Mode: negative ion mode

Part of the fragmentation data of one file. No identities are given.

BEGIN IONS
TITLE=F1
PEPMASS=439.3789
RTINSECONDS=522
72.993 24
439.380 100
END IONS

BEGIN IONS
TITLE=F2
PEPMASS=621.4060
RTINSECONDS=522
255.233 80
585.430 100
END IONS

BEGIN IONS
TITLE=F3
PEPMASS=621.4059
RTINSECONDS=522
78.959 82
255.233 100
END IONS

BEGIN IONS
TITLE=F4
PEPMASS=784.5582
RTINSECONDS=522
784.558 100
END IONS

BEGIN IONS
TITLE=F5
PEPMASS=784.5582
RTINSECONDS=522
61.988 100
89.024 10
738.554 66
END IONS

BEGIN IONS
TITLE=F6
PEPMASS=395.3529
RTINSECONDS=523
349.348 28
395.353 100
END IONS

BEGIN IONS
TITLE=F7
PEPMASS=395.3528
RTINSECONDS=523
395.353 100
END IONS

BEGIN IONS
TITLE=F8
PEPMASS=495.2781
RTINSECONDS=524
495.278 100
END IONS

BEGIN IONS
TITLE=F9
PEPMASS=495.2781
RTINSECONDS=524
115.921 100
116.929 2
495.279 23
END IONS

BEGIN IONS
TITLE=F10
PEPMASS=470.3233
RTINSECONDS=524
130.087 22
470.324 100
END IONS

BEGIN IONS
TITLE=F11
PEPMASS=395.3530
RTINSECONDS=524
349.348 27
395.353 100
END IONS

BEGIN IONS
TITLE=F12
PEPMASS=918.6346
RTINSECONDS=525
918.635 100
END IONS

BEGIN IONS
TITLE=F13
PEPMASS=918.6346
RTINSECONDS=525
130.087 18
242.188 7
328.189 5
342.203 12
470.324 98
918.635 100
END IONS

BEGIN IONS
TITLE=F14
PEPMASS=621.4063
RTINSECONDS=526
621.406 100
END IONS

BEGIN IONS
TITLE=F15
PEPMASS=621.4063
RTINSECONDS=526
585.429 97
621.405 100
END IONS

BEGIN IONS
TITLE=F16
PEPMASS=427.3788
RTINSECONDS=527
427.379 100
END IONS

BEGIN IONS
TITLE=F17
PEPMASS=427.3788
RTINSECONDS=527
72.993 27
427.379 100
END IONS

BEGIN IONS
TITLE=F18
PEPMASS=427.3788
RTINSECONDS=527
72.993 25
427.379 100
END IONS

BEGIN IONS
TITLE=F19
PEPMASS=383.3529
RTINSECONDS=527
383.353 100
END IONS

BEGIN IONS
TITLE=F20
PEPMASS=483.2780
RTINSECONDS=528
483.278 100
END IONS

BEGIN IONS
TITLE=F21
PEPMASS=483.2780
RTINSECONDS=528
115.921 100
483.279 15
END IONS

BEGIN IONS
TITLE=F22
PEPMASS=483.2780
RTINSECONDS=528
115.921 100
483.278 20
END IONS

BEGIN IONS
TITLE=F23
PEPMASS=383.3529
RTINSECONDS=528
337.348 31
383.353 100
END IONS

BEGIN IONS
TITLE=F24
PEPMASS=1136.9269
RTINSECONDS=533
337.348 43
383.353 100
752.568 15
END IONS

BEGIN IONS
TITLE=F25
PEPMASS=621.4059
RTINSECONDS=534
255.233 25
585.429 100
END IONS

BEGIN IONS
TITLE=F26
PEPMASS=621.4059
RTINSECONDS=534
585.429 100
END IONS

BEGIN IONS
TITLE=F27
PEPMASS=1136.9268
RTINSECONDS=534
337.348 26
383.353 100
752.569 18
1136.927 28
END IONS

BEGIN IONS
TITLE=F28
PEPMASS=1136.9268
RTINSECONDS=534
337.348 26
383.353 100
752.569 20
1136.929 30
END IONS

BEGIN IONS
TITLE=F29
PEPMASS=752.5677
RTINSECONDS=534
752.568 100
END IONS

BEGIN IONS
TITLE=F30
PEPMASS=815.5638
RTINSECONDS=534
815.564 100
END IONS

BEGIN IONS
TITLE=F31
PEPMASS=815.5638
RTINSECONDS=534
61.988 100
815.565 14
END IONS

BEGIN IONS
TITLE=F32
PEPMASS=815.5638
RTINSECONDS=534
61.988 100
815.566 11
END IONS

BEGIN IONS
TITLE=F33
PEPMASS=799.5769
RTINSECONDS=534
798.574 100
799.577 49
END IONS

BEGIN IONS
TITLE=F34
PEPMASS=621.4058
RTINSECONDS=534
621.406 100
END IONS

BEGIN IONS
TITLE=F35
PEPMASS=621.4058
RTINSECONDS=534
255.233 10
329.189 14
549.454 6
585.430 94
621.406 100
END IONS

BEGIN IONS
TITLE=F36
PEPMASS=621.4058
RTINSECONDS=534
585.430 100
621.406 97
END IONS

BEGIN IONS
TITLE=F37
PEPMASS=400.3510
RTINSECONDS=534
72.993 12
400.349 100
END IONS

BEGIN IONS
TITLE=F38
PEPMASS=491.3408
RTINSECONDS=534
96.960 35
491.343 100
END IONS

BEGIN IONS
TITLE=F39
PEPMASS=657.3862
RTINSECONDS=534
657.386 100
END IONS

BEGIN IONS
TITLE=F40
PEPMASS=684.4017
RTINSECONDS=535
684.402 100
END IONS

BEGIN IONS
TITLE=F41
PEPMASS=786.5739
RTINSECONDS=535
786.574 100
END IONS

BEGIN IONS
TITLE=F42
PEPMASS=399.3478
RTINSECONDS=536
72.993 29
399.348 100
END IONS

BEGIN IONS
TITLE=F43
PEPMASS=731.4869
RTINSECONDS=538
731.487 100
END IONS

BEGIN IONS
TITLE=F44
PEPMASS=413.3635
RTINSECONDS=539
72.993 24
413.364 100
END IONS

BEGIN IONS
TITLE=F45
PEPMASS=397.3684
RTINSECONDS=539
351.363 21
397.369 100
END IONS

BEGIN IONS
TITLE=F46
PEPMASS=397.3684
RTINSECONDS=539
351.363 26
397.369 100
END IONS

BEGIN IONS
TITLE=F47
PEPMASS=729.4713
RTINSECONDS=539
729.471 100
END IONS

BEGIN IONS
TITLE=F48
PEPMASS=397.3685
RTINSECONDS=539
397.368 100
END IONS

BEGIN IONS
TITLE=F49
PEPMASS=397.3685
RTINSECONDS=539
351.363 25
397.369 100
END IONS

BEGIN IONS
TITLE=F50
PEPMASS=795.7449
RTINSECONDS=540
795.745 100
END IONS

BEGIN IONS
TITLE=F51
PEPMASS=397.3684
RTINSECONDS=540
351.363 23
397.369 100
END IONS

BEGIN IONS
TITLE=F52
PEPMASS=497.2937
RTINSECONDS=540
497.294 100
END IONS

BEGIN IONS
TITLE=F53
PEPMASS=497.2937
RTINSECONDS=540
115.921 100
497.294 21
END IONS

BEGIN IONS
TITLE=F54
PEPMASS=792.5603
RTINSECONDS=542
790.561 100
792.560 39
END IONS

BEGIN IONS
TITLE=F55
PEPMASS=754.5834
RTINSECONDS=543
754.584 100
END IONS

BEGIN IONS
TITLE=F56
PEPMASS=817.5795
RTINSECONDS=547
817.580 100
END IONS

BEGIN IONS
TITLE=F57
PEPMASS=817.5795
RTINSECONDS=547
61.988 100
817.580 20
END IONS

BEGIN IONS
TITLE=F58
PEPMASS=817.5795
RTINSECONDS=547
61.988 100
817.580 17
END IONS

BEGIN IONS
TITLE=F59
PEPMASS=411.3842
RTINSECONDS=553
365.379 29
411.384 100
END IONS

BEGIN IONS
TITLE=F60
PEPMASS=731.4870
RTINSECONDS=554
731.487 100
END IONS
